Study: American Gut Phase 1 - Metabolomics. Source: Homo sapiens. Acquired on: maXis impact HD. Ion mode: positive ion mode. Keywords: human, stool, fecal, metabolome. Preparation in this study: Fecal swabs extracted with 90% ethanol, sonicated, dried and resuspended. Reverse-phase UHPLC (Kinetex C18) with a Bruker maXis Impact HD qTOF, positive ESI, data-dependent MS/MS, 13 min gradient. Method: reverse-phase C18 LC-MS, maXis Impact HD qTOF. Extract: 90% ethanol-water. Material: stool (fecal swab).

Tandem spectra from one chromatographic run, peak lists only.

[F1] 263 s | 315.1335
119.0806  8
146.0695  7
153.1204  10
162.0937  12
201.1043  14
221.9941  9
226.9745  8
252.9781  10
313.1943  16
315.1376  100

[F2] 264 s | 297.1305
143.0014  10
195.0950  8
202.0086  8
215.1265  13
216.9782  7
237.1064  15
257.2424  9
277.2194  8
295.1486  25
297.1319  100

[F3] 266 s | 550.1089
89.0586  34
100.1135  20
133.0864  55
177.1143  30
189.1098  14
219.1079  14
377.2403  14
547.3132  14
548.2897  14
550.1085  100

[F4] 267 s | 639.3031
89.0595  17
133.0853  16
219.1266  18
301.1542  42
302.1544  25
328.1429  38
371.1610  19
429.1692  36
516.2295  31
639.3005  100

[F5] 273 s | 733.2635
89.0587  13
100.1069  23
133.0853  20
177.1138  25
401.9644  11
573.9686  11
729.9343  8
731.2391  8
731.7344  9
733.2667  100

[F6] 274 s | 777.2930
274.8871  7
309.1967  10
474.0280  7
474.1478  9
507.6917  7
601.2247  7
606.2335  7
609.7777  8
773.3580  9
777.2938  100

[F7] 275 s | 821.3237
173.1359  7
256.0971  10
339.2874  7
507.1783  7
534.9951  7
628.0854  7
633.5656  10
799.4492  7
818.3701  9
821.3210  100

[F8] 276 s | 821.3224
81.9433  9
123.0761  8
130.0441  9
139.1062  10
323.7159  9
475.2990  9
573.3031  8
686.0478  12
818.3738  10
821.3230  100

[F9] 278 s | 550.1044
100.1085  10
133.0848  8
146.0917  9
199.0222  9
221.1278  9
234.9212  7
257.8164  8
433.7952  10
445.4843  7
550.1083  100

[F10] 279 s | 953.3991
89.0578  14
133.0902  13
385.1001  20
430.1192  16
467.8770  13
801.2645  15
810.3684  12
903.6576  14
949.4412  14
953.3947  100

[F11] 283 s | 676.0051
80.0511  8
86.0973  11
100.1119  13
101.1137  9
133.0854  16
183.1376  9
315.2025  7
398.8438  7
559.9727  7
676.0067  100

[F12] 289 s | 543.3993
117.0899  100
118.0884  10
175.1288  32
199.1307  12
233.1737  54
234.1848  10
291.2154  10
541.1962  11
541.2575  16
541.3867  21

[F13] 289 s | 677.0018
86.0945  92
90.0626  38
256.9926  41
329.1198  46
372.8178  100
401.1745  42
441.0676  41
628.2834  47
675.0878  56
675.3450  67

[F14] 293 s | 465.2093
98.9855  12
101.0578  11
132.0966  14
219.8067  10
285.1475  18
294.9888  10
347.1801  13
348.1906  12
405.1953  14
465.2120  100

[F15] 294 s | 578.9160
147.0431  32
189.0898  13
237.0507  11
265.0481  71
266.0558  17
372.8197  100
390.9459  12
391.9544  12
560.9038  44
561.9111  9

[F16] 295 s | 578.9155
147.0441  29
189.0892  19
237.0564  19
265.0484  58
266.0532  20
372.8217  100
373.8216  11
391.9568  34
560.9074  57
578.9116  27

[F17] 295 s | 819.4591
172.1265  11
215.1269  26
245.0662  11
259.1521  10
333.0812  10
361.0713  43
362.0719  14
626.4092  9
645.1733  9
819.4518  100

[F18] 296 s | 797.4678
141.0176  19
163.0623  27
173.1365  19
217.1935  34
423.3621  58
424.3670  25
441.3712  100
442.3755  35
599.3900  24
797.4733  80

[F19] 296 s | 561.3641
81.0705  9
87.0435  8
173.1018  8
199.0977  7
237.0559  10
330.8881  10
355.2576  9
396.9893  8
559.1931  14
561.3605  100

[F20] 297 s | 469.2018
101.0577  9
105.0678  6
119.0834  8
147.1171  18
349.1632  16
409.1813  14
410.1765  8
449.2514  7
467.2317  21
469.2054  100

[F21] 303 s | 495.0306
157.0625  17
221.0595  20
222.0660  14
246.9249  45
262.0609  25
304.9264  100
308.0740  16
373.1362  17
477.0205  76
495.0348  19

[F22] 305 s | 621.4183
245.9360  18
289.9407  16
331.9522  20
393.9693  20
455.9849  16
475.9949  15
477.9900  21
540.0033  52
558.0159  21
621.4198  100

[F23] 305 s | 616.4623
89.0570  36
117.0929  45
175.1302  76
245.9352  43
246.9189  42
247.9339  34
289.9434  43
540.0030  42
599.4324  57
616.4653  100

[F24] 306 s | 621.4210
245.9369  21
247.9319  16
289.9424  17
331.9518  14
393.9701  25
475.9911  23
477.9939  16
540.0054  49
558.0179  15
621.4185  100

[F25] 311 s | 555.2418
131.0834  7
173.1341  13
313.1758  6
433.2343  7
435.2015  7
493.2426  12
495.2349  7
496.2241  9
553.2652  100
555.2432  71

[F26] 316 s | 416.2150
119.0847  100
120.0868  12
129.0538  3
135.0793  17

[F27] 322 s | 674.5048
117.0868  19
175.1309  34
233.1816  17
291.2212  17
357.1419  45
359.1593  20
467.5464  14
657.4687  21
671.3434  16
674.5090  100

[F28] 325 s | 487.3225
119.0826  12
187.1463  20
233.1805  14
247.1631  13
312.2545  17
413.2516  13
426.1381  21
444.1467  16
449.1585  15
487.3208  100

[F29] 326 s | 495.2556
119.0861  7
133.1031  7
175.1487  19
355.2051  9
375.2140  8
423.1697  7
435.2289  13
437.1989  10
489.1896  7
495.2580  100

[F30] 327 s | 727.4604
357.2811  7
359.2853  3
415.2822  100
416.2865  21
417.2849  9
433.2916  12
434.2999  5
725.3334  4

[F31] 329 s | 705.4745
195.1363  8
215.1789  9
337.2526  9
355.2614  30
356.2671  12
357.2791  100
358.2808  33
373.2726  32
374.2767  10
375.2877  10

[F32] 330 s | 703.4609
177.1275  6
211.1516  6
247.1724  8
337.2550  26
355.2626  83
356.2669  26
357.2792  100
358.2784  11
373.2728  61
374.2793  12

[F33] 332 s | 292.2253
121.0629  100
122.0683  10
138.0913  24
139.0851  9
149.0706  10
190.1009  8
213.1490  8
253.1282  10
278.0554  11
292.2285  50

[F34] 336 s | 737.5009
129.0700  2
163.0717  3
357.2758  2
598.3310  3
619.2729  3
679.2825  3
712.3130  2
717.3210  6
735.4460  4
737.5024  100

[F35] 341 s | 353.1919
150.0938  5
151.1452  14
179.1024  7
241.1079  7
262.2020  6
293.1780  19
320.1402  5
327.3091  6
331.1905  7
353.1946  100

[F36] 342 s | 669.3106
145.1014  15
173.1293  9
427.2395  9
489.2561  19
547.2896  13
607.3029  27
609.2918  17
610.2944  9
667.3316  62
669.3132  100

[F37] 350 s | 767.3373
79.0538  11
187.1034  11
191.1055  12
372.1859  13
587.2819  15
588.2845  14
707.3279  16
727.3476  14
757.4525  11
767.3420  100

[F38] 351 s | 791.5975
117.0890  100
131.0663  40
175.1265  40
314.2818  66
454.2977  40
455.2908  43
693.4794  44
694.5002  24
743.3683  27
791.5897  94

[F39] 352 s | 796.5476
133.0834  5
313.2757  21
433.2395  9
436.2843  5
454.2894  19
455.2955  5
457.8288  4
677.0218  5
793.4493  5
796.5507  100

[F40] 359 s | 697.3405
517.2687  11
552.5375  16
553.5342  22
577.3073  12
635.3358  16
636.3814  8
637.3226  15
695.2507  8
695.3604  46
697.3452  100

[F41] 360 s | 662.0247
86.0946  18
100.1131  3
133.0874  3
177.1151  3
276.0765  7
277.0828  4
290.0899  4
386.2349  3
659.4224  4
662.0276  100

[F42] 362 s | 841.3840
339.2316  9
339.2909  8
459.2487  15
502.2913  34
721.3499  13
779.3712  8
781.3642  27
782.3680  10
839.4195  37
841.3851  100

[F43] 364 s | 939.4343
119.0851  6
133.0872  9
187.0999  7
519.2891  11
599.1168  11
759.3671  14
879.3782  11
880.3964  8
936.0987  15
939.4202  100

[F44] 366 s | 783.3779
80.0536  10
281.2279  10
421.2734  12
482.2944  11
601.3403  9
721.3761  14
723.3619  20
724.3570  11
781.3942  70
783.3804  100

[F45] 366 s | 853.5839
133.0848  3
145.1015  3
159.1193  4
215.1374  3
494.2523  3
553.2720  4
570.6182  3
675.3312  3
850.5193  3
853.5886  100

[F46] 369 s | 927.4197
207.1141  6
365.2469  8
425.2711  7
568.3030  9
807.3683  16
867.3865  18
923.5857  10
925.4485  40
925.5391  7
927.4210  100

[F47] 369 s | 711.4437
89.0586  64
133.0835  35
177.1104  27
188.1038  17
247.2018  27
254.1396  16
705.4226  16
709.3423  100
709.4581  42
709.7823  30

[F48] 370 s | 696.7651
133.0849  41
177.1109  40
247.2060  33
552.5373  49
577.2979  23
637.3205  48
638.3288  23
694.7748  65
695.1082  76
696.7635  100

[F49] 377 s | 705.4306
89.0587  12
133.0852  17
177.1099  8
221.1388  7
247.2051  7
291.2293  5
694.4329  6
702.9471  64
703.4479  46
705.4243  100

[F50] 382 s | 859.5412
89.0584  2
159.1142  1
773.4294  3
774.4258  2
799.4196  1
855.5935  5
856.5884  4
857.5399  2
857.6053  1
859.5410  100

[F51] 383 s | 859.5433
89.0610  2
133.0835  2
523.2665  1
595.3254  1
773.4305  2
855.5847  6
856.5322  3
856.5812  4
857.0399  2
859.5428  100

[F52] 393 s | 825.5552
89.0601  3
133.0847  2
177.1074  1
763.3948  1
804.5701  1
821.6004  5
822.6097  4
823.4120  6
823.6080  1
825.5567  100

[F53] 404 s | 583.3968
133.0848  10
177.1128  15
401.2591  8
461.2883  16
462.2888  8
521.3064  18
522.3085  8
574.3816  9
574.8836  6
581.3281  100

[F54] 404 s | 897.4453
537.3138  10
655.3892  6
657.3669  7
777.3984  6
837.4383  17
838.4320  10
894.5197  7
895.4705  33
895.5986  11
897.4465  100

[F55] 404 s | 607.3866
89.0581  17
131.0827  5
133.0845  10
254.1384  6
596.8948  9
604.0148  7
604.4444  6
604.9085  29
605.4105  32
607.3873  100

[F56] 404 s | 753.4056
133.0973  5
453.2965  5
513.3145  5
573.3444  10
633.3658  16
693.3842  17
694.3799  6
751.4269  17
751.5227  21
753.4037  100

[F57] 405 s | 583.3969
89.0586  11
133.0839  15
199.1264  8
401.2632  15
461.2893  13
521.3087  25
574.8840  8
580.3522  8
581.3287  100
583.3894  15

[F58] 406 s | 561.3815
89.0577  71
133.0860  100
177.1117  46
188.0992  40
199.1273  26
232.1297  29
461.2691  32
552.3608  34
552.8655  35
561.3839  51

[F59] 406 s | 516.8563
89.0595  100
124.0820  31
133.0840  76
177.1100  55
210.1196  32
221.1364  31
232.1276  28
254.1411  29
508.8429  61
516.8583  33

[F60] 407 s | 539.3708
85.0995  20
89.0580  100
133.0853  33
166.0927  16
177.1117  19
210.1153  14
439.2535  36
530.3566  51
530.8567  35
539.3685  34
